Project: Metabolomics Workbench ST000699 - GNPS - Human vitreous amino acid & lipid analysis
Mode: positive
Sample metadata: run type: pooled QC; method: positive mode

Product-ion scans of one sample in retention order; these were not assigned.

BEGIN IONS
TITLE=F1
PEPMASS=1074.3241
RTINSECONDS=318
723.539 100
1074.340 33
724.549 32
1074.317 25
707.556 15
664.484 10
724.591 4
800.519 3
END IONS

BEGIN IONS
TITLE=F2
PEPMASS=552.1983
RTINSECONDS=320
223.064 100
281.051 56
445.119 56
429.090 47
355.070 38
207.032 34
341.019 30
552.197 29
371.101 24
313.114 18
225.044 18
535.172 16
299.063 9
266.999 6
297.084 5
359.030 5
209.010 4
265.019 4
END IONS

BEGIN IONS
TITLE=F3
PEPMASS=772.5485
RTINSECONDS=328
772.545 100
712.544 42
184.074 14
653.468 8
711.538 5
529.480 3
652.464 2
770.043 2
END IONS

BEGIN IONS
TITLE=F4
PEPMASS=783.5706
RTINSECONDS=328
783.563 100
723.536 15
184.074 10
185.074 3
664.468 3
752.525 3
186.080 2
765.568 2
540.487 1
729.436 1
766.533 1
723.595 1
712.540 1
393.315 1
540.463 1
765.613 1
711.533 1
END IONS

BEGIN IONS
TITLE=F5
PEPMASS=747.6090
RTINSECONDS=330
747.600 100
689.557 68
184.073 48
729.585 5
730.540 4
742.556 3
741.559 2
END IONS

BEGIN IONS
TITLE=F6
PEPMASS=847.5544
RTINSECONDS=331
847.559 100
830.534 38
787.522 38
552.340 23
770.505 16
774.472 11
219.176 11
574.248 7
752.508 7
718.367 5
184.073 4
795.524 3
205.158 2
612.368 2
844.838 2
798.524 2
730.530 2
728.457 2
718.419 2
686.403 2
394.195 2
362.172 2
470.373 2
788.468 2
442.197 2
770.465 2
767.448 2
731.529 2
END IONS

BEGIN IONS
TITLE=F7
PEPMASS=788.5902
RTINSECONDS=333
730.536 100
788.587 24
184.073 13
END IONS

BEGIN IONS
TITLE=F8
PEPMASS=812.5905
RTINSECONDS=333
754.538 100
812.591 41
184.073 19
794.603 14
752.520 8
END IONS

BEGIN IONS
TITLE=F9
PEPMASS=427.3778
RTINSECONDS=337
185.117 100
344.993 45
319.190 40
59.063 37
319.204 25
297.238 20
410.421 15
397.756 15
203.134 15
97.106 10
315.248 9
139.111 9
293.171 9
205.132 7
57.072 6
69.070 4
203.142 4
165.093 3
END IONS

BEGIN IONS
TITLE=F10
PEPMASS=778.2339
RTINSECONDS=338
778.231 100
595.472 42
757.559 34
719.462 32
743.190 27
355.069 25
758.555 21
756.555 19
371.099 19
184.073 16
505.108 14
373.098 13
341.021 13
573.484 12
445.130 12
372.105 10
616.182 10
357.066 10
719.497 9
281.053 8
343.016 8
430.085 8
753.537 7
372.092 7
431.094 6
429.092 6
356.072 6
719.435 6
END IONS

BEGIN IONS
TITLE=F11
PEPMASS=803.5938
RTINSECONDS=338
744.462 100
620.471 86
413.264 58
619.467 13
184.073 13
743.459 10
598.488 8
146.981 4
220.178 4
800.953 4
END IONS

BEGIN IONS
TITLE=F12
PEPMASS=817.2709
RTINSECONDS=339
758.559 100
817.262 87
779.552 58
778.543 49
757.552 39
184.073 29
756.558 28
780.551 19
719.463 17
759.551 13
758.596 13
632.317 11
595.471 11
720.450 10
59.065 10
573.485 9
476.307 8
596.474 8
803.516 8
802.545 7
620.474 7
756.540 7
803.550 6
759.586 6
185.076 6
802.564 5
794.487 5
795.487 5
END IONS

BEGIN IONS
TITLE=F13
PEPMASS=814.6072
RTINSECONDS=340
756.553 100
814.604 19
184.074 13
END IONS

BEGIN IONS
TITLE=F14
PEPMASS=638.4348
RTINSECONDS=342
621.308 100
638.430 25
509.184 25
565.246 17
88.112 7
223.050 5
335.176 5
271.209 5
453.118 5
279.110 4
END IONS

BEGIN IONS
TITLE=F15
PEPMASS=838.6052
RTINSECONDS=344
780.554 100
838.607 18
184.074 14
END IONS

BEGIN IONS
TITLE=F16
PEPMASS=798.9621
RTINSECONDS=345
184.072 100
781.559 77
780.558 68
391.278 34
782.550 30
756.566 20
782.577 11
728.538 7
149.024 7
792.568 6
408.310 5
725.545 5
796.051 4
279.162 3
END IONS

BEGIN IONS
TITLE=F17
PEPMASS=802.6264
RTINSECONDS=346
219.174 100
220.178 69
785.528 36
729.465 6
743.460 6
619.467 6
203.143 4
END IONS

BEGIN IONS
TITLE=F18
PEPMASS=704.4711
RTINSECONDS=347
184.074 100
185.077 35
686.568 8
125.001 6
702.314 4
END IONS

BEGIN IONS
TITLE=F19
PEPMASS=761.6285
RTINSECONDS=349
703.575 100
184.073 29
761.620 9
END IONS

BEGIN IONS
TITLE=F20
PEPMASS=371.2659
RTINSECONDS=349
371.269 100
362.257 40
162.947 32
264.268 14
240.025 9
104.108 4
118.923 4
354.372 3
180.957 3
264.288 3
184.092 3
58.066 2
86.097 2
END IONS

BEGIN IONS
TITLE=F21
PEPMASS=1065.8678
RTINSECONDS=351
703.569 100
725.555 78
782.568 20
666.474 19
184.073 17
808.587 9
725.527 8
704.590 6
805.530 5
END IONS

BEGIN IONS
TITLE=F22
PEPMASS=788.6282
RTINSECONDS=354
788.623 100
647.504 27
184.074 20
776.579 3
782.565 3
728.519 3
599.506 3
783.573 3
777.587 3
729.500 2
605.508 2
502.328 1
770.621 1
END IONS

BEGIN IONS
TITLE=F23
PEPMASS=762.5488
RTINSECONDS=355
762.546 100
704.577 17
621.487 12
184.073 9
703.462 6
703.569 3
579.474 3
745.564 2
502.332 2
503.319 1
703.504 1
599.510 1
573.487 1
720.446 1
579.533 1
125.003 1
484.339 1
757.562 1
185.075 1
727.158 1
664.252 1
557.497 1
506.324 1
END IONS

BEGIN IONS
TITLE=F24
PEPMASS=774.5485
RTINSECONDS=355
774.554 100
766.539 30
744.560 27
184.075 21
716.572 18
583.460 11
716.532 8
715.469 4
621.489 4
561.498 4
524.314 4
745.565 2
744.610 2
185.080 2
716.550 2
707.481 2
502.319 2
502.347 2
599.512 1
744.504 1
714.494 1
707.457 1
END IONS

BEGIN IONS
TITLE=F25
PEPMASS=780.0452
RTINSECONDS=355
184.074 100
720.458 92
596.472 62
780.037 39
758.563 31
744.633 22
574.490 15
757.542 12
186.075 12
595.468 10
756.532 9
719.479 9
754.529 6
730.570 6
185.079 4
146.988 4
END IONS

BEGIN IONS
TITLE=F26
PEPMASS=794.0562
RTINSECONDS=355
783.575 100
782.574 82
184.073 37
621.485 37
794.050 30
622.484 19
782.607 15
746.485 11
706.541 11
776.576 9
745.459 8
780.035 7
502.335 6
503.309 5
778.540 5
746.463 5
734.454 5
745.481 4
783.527 4
780.547 4
779.539 4
751.560 3
745.491 3
END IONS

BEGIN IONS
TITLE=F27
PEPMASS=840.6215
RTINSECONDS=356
782.569 100
840.619 20
184.074 12
END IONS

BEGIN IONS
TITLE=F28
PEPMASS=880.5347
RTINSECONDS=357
603.536 100
880.546 47
863.564 16
END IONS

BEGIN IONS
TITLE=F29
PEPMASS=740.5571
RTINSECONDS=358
740.554 100
599.499 33
184.073 21
729.588 7
692.495 2
568.505 2
681.492 1
END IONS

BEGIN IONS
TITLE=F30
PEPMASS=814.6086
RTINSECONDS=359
756.553 100
184.072 72
754.533 55
673.518 22
796.612 12
695.466 7
806.564 4
504.345 4
571.471 4
549.483 3
END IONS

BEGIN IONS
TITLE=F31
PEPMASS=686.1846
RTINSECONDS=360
669.165 100
651.148 73
686.179 67
563.079 55
475.004 35
221.083 34
579.117 33
400.988 33
355.071 30
281.050 22
429.097 16
489.064 11
147.069 11
223.061 10
429.077 10
341.015 10
637.102 10
549.040 9
415.031 9
458.977 9
281.071 8
371.109 8
651.185 8
359.045 8
149.045 7
579.086 7
563.108 7
549.015 7
END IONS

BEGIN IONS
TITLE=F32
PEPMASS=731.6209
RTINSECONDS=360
184.074 100
185.077 33
186.078 14
713.588 4
END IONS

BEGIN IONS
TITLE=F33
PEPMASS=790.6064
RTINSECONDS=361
732.553 100
369.352 30
184.074 15
404.391 9
751.571 4
649.521 3
END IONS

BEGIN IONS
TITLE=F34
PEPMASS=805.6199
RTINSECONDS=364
805.615 100
184.073 38
746.479 15
622.487 13
782.569 12
645.487 3
769.492 2
745.480 2
600.517 2
621.491 2
414.278 1
END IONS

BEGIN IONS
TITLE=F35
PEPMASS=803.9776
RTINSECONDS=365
782.571 100
783.573 74
184.074 72
413.266 24
784.578 11
185.075 8
785.590 5
219.174 5
603.531 4
END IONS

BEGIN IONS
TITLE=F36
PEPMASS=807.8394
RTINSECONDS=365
184.074 100
185.076 41
804.979 24
125.001 7
184.962 4
86.098 3
497.343 3
END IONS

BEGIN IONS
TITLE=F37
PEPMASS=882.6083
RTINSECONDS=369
184.073 100
822.527 49
783.568 38
838.540 32
605.539 29
626.302 26
758.561 22
479.333 16
822.496 14
534.270 13
865.637 12
577.293 11
763.427 11
838.515 11
602.266 8
821.530 7
783.609 7
782.574 7
527.329 6
625.288 6
601.503 6
314.274 6
527.347 5
758.627 4
526.325 4
478.323 3
END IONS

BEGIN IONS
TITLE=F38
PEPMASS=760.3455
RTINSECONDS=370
184.074 100
185.076 24
186.078 6
125.000 5
END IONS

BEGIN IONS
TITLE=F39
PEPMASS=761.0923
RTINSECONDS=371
184.074 100
185.077 34
186.078 14
125.000 5
758.135 4
END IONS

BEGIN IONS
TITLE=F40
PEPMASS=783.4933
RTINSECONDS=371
184.073 100
185.076 29
781.054 7
125.000 5
END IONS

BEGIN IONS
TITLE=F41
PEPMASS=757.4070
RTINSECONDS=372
184.073 100
185.075 8
124.998 5
END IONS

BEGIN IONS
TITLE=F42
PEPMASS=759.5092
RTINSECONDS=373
184.073 100
185.076 34
757.134 12
125.000 9
184.962 5
86.098 4
END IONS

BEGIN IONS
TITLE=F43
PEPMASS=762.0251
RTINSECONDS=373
184.074 100
185.077 41
186.078 28
125.000 4
187.081 4
759.562 3
759.125 3
END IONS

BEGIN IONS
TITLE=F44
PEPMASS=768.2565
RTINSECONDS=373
759.572 100
758.568 64
760.576 57
184.073 31
185.076 6
END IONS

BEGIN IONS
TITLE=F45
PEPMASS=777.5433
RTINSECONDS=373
777.543 100
502.328 15
478.329 11
575.508 7
649.429 5
737.441 3
664.273 2
637.419 2
758.553 2
419.257 1
184.072 1
521.304 1
759.534 1
759.569 1
759.589 1
490.289 1
640.256 1
761.435 1
362.174 1
443.258 1
86.098 1
760.571 1
748.018 1
END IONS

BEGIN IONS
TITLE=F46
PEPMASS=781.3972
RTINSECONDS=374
759.572 100
184.073 91
760.571 86
761.575 44
722.478 44
758.572 41
598.487 41
597.482 13
762.587 13
721.468 10
185.077 9
576.499 8
186.077 5
721.505 5
146.984 5
575.501 5
761.621 5
758.529 4
END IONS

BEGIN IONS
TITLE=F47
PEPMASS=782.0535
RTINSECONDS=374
184.074 100
758.568 8
722.482 8
598.494 7
780.553 6
759.570 5
END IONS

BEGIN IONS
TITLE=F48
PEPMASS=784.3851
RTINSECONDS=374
184.074 100
185.076 17
186.078 5
758.573 3
125.000 3
END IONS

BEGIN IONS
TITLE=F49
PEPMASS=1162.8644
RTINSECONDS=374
758.569 100
808.586 51
759.570 48
809.583 25
184.073 11
782.569 7
784.581 5
783.564 3
END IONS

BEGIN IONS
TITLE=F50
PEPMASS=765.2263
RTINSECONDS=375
623.502 100
624.506 44
END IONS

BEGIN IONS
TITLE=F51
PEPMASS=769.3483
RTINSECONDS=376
760.575 100
759.571 77
761.579 74
758.569 44
184.073 38
762.580 26
185.077 8
186.077 4
END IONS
